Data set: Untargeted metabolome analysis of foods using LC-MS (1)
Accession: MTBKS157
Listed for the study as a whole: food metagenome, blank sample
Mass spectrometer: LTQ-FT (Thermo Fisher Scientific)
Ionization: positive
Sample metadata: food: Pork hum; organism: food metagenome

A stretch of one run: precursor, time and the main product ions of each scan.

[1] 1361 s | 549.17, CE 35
245.095; 20
263.081; 28
356.132; 9
374.161; 23
384.073; 27
392.122; 15
402.093; 100
464.445; 12
467.941; 14
513.041; 19
520.863; 15
531.152; 86
540.151; 20
541.592; 17

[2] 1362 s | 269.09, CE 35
136.975; 100
182.100; 76
198.012; 3
223.106; 55
224.150; 3
233.262; 3
239.102; 6
241.073; 6
251.098; 79
260.328; 3

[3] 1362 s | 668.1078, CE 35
225.739; 12
289.103; 20
307.150; 41
373.335; 10
435.147; 65
515.240; 29
532.921; 100
570.262; 87
613.562; 20
619.338; 24
637.512; 12
649.732; 18
650.464; 9
651.409; 10

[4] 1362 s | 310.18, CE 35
115.905; 4
167.066; 2
194.966; 49
213.062; 100
280.802; 3
292.134; 8
300.910; 3

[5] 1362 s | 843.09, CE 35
702.494; 22
824.805; 100

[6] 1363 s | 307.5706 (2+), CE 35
136.977; 47
137.981; 4
151.978; 38
161.988; 3
178.999; 19
233.136; 5
250.867; 3
275.482; 7
290.572; 4
326.965; 34
463.004; 32
464.022; 3
477.991; 100
479.028; 12

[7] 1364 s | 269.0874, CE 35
136.910; 72
164.937; 3
182.052; 100
213.179; 2
223.079; 55
227.278; 4
233.059; 3
251.154; 93
253.272; 3
260.077; 6

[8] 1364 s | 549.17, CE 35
226.926; 9
245.040; 16
263.111; 21
269.029; 13
338.381; 12
374.234; 13
384.298; 24
392.270; 18
401.777; 34
402.406; 40
513.120; 17
531.023; 100
537.802; 22
539.907; 54

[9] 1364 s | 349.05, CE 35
118.900; 13
136.869; 100
216.242; 7
228.979; 7
230.145; 18
233.033; 39
251.181; 7
301.139; 5
307.669; 6
315.911; 5
321.132; 11
330.258; 57
331.232; 51
337.228; 18

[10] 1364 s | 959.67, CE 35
701.363; 22
880.197; 38
902.674; 27
910.134; 100

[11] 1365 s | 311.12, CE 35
116.049; 3
136.127; 3
164.962; 17
181.975; 100
194.961; 35
196.014; 5
213.085; 64
214.193; 16
293.079; 10
294.104; 16
302.118; 3

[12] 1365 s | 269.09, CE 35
137.051; 39
165.013; 2
182.028; 100
223.084; 59
251.067; 79

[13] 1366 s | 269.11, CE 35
136.979; 47
165.032; 6
182.123; 85
223.138; 67
238.120; 2
251.179; 100
261.005; 6

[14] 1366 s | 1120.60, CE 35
889.807; 73
944.779; 60
983.363; 100
990.396; 92

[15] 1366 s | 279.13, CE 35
86.002; 3
110.037; 4
116.002; 45
136.043; 30
147.192; 3
148.991; 5
166.061; 22
166.798; 6
175.124; 4
200.925; 3
204.818; 43
233.079; 5
234.291; 4
262.193; 100

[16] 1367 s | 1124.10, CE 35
524.788; 7
879.775; 100

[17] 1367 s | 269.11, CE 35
136.945; 34
182.096; 100
223.101; 70
251.069; 84

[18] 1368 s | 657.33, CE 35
330.310; 26
355.128; 9
422.952; 10
443.332; 20
460.467; 34
461.278; 31
524.645; 7
551.540; 53
552.501; 55
556.308; 7
557.365; 29
558.353; 100
560.167; 9
639.141; 34

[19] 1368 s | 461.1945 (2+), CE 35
277.941; 3
377.880; 3
403.552; 10
412.451; 100
452.363; 2
668.376; 2

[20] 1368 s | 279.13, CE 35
116.022; 30
136.044; 23
146.968; 5
147.887; 2
166.035; 7
166.995; 5
201.068; 2
204.813; 23
215.254; 3
233.136; 6
234.150; 5
244.227; 4
261.074; 13
262.200; 100

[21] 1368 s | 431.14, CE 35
137.072; 41
228.948; 14
297.975; 15
316.866; 17
395.062; 98
396.864; 12
398.435; 30
405.073; 13
412.267; 25
413.212; 100
415.702; 14
418.960; 43
421.801; 23
425.193; 15

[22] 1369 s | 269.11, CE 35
136.910; 23
181.977; 100
223.082; 63
251.073; 72

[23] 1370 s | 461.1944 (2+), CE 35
378.037; 2
403.324; 8
412.259; 100
412.872; 24
413.821; 4
452.317; 6
452.965; 3
668.432; 2
766.387; 4

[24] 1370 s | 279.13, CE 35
115.929; 46
135.976; 15
146.873; 3
165.944; 10
166.941; 5
180.010; 2
201.028; 4
204.811; 35
215.097; 2
261.104; 24
262.148; 100

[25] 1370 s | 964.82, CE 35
921.910; 68
934.998; 100

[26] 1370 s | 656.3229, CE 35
324.247; 11
330.151; 16
356.427; 6
422.006; 18
423.219; 11
442.243; 11
460.346; 38
461.317; 50
551.786; 32
552.403; 82
557.384; 42
558.354; 100
625.302; 22
639.387; 25

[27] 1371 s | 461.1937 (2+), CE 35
269.858; 2
403.352; 7
412.459; 100
413.704; 2
449.395; 2
766.429; 2

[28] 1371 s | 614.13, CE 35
269.126; 4
309.109; 9
326.956; 14
462.516; 6
463.125; 100
482.114; 3
493.464; 4
565.563; 3
596.104; 13
600.146; 2
602.368; 3

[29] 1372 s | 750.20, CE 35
378.360; 16
396.347; 6
415.278; 27
585.095; 5
635.064; 28
652.376; 10
669.046; 21
685.452; 100
703.829; 43
731.619; 28
732.318; 27
733.957; 79
738.526; 27
739.439; 41

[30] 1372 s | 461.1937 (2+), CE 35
378.137; 3
403.232; 4
404.004; 6
412.452; 100
413.386; 9
452.481; 3
766.414; 2

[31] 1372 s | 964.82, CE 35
418.378; 100
836.801; 68
866.959; 21
946.435; 19
947.667; 47
948.662; 40

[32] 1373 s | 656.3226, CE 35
226.122; 8
355.208; 7
422.320; 14
442.317; 4
443.254; 5
452.167; 4
460.380; 55
523.429; 7
533.699; 3
551.330; 68
557.427; 100
621.345; 3
638.358; 28
639.371; 3

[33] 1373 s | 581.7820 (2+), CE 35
211.134; 29
513.506; 41
523.009; 35
554.820; 28
563.960; 100
564.683; 43
573.134; 59
659.391; 31
779.501; 26
808.616; 44
934.565; 36
942.538; 72
943.464; 47
952.445; 34

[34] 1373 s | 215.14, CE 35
116.034; 100
168.932; 2
197.044; 2

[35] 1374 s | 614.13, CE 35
269.105; 16
309.010; 4
327.089; 24
458.704; 2
463.152; 100
478.146; 3
522.898; 4
526.383; 3
547.926; 3
579.449; 5
585.531; 4
595.640; 5
596.366; 12
602.865; 3

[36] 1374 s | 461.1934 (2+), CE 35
377.865; 3
403.435; 11
412.308; 100
412.921; 43
452.450; 3
554.364; 2
766.533; 3

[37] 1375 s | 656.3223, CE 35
226.166; 4
355.243; 7
422.354; 12
442.255; 3
443.177; 3
452.362; 5
460.326; 71
523.433; 6
539.156; 3
551.369; 68
557.377; 100
620.183; 6
638.378; 31
639.422; 4

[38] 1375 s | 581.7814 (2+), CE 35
203.115; 11
282.220; 12
513.288; 37
522.543; 100
528.976; 12
559.461; 12
572.981; 37
708.848; 15
797.623; 16
833.458; 12
942.503; 25
943.602; 20
952.610; 34
953.408; 33

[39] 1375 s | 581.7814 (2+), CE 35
491.303; 18
513.608; 48
522.390; 19
523.276; 13
533.669; 15
563.706; 50
573.069; 100
573.804; 22
689.354; 13
797.375; 22
942.465; 76
943.535; 22
952.491; 46
953.587; 33

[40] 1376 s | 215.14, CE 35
115.995; 100

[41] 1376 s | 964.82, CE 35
538.087; 100
649.896; 29
866.136; 73
872.212; 60
917.416; 92

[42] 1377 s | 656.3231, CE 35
226.110; 6
355.247; 12
422.371; 8
442.322; 3
443.352; 5
452.387; 6
460.293; 64
523.439; 3
534.388; 4
551.323; 58
557.421; 100
577.528; 2
638.476; 27
639.178; 3

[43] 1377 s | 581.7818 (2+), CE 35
500.025; 29
513.537; 39
522.353; 30
538.506; 25
554.846; 21
563.889; 44
572.838; 65
573.448; 77
814.429; 19
833.508; 24
942.551; 100
943.555; 40
952.507; 99
953.552; 30

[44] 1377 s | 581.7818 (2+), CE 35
513.506; 54
522.300; 21
551.348; 18
555.231; 21
563.896; 73
564.622; 34
567.207; 16
573.171; 100
573.974; 16
814.607; 29
942.530; 60
943.512; 36
952.549; 83
953.545; 32

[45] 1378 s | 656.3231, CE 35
226.099; 15
422.340; 14
423.199; 20
443.421; 14
460.272; 42
461.375; 76
551.354; 28
552.365; 96
557.442; 57
558.408; 100
621.717; 9
624.760; 18
639.471; 53
645.942; 11

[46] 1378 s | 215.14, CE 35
71.937; 2
115.917; 100
169.168; 2
196.937; 5

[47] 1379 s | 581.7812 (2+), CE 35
491.469; 12
508.685; 11
513.523; 33
522.389; 23
523.052; 14
564.054; 47
565.052; 10
573.141; 100
814.363; 15
934.604; 11
942.550; 54
943.563; 29
952.457; 55
953.562; 18

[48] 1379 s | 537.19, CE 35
182.236; 8
195.026; 6
219.217; 7
253.044; 6
269.007; 100
340.957; 6
414.419; 7
443.384; 9
455.859; 19
456.934; 13
492.395; 6
498.498; 19
516.492; 11
525.788; 49

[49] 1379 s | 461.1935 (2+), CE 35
368.186; 2
403.515; 9
412.282; 100
413.029; 40
452.303; 4
766.450; 3

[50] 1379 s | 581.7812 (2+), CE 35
491.941; 14
513.583; 52
514.579; 11
522.509; 37
555.126; 14
564.156; 46
565.080; 17
573.059; 100
573.872; 13
814.503; 14
942.512; 52
943.528; 27
952.523; 48
953.463; 19

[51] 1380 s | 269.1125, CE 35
137.091; 5
170.140; 7
181.970; 16
183.110; 70
224.160; 60
247.188; 4
252.170; 100
253.001; 4
256.252; 2
261.152; 4

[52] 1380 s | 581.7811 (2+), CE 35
211.230; 7
508.469; 8
513.522; 33
522.477; 39
564.153; 24
565.049; 8
573.122; 100
797.479; 8
814.468; 15
934.355; 7
942.454; 46
943.489; 20
952.498; 41
953.535; 11

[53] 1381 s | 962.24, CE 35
337.165; 22
364.911; 8
510.521; 32
745.295; 12
811.154; 12
812.291; 100
830.358; 17
891.553; 31

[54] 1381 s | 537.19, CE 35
268.962; 100
387.278; 6
407.743; 6
455.794; 6
465.084; 5
472.918; 7
493.062; 7
494.038; 7
500.562; 4
504.184; 17
510.597; 8
516.058; 9
518.565; 16
519.388; 18

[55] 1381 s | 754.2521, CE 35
525.124; 7
553.233; 5
589.199; 64
605.251; 12
607.112; 13
625.273; 44
654.712; 7
658.233; 4
700.190; 6
714.788; 10
718.124; 37
719.464; 10
724.438; 13
736.214; 100

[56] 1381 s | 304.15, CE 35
134.052; 2
143.013; 19
171.029; 100
186.965; 4
228.967; 3
280.887; 2
286.089; 13
287.162; 3

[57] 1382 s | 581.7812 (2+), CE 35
491.364; 19
513.620; 36
522.355; 20
523.018; 10
563.838; 32
564.560; 29
565.605; 13
573.060; 100
574.215; 20
814.451; 15
942.483; 36
943.520; 17
952.487; 39
953.435; 19

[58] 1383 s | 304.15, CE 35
143.058; 19
170.908; 100
187.109; 3
229.015; 4
286.158; 19
287.094; 4

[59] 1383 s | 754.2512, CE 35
460.270; 11
589.305; 94
606.916; 8
607.542; 5
625.370; 51
656.174; 9
691.073; 5
700.356; 6
718.209; 35
719.395; 5
723.678; 6
735.414; 14
736.274; 100
737.219; 7

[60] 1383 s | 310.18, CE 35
97.963; 3
115.906; 9
125.854; 13
166.985; 2
180.893; 4
194.921; 58
213.217; 100
269.006; 3
272.302; 2
279.116; 3
292.073; 5
292.958; 3
296.129; 9
300.862; 3
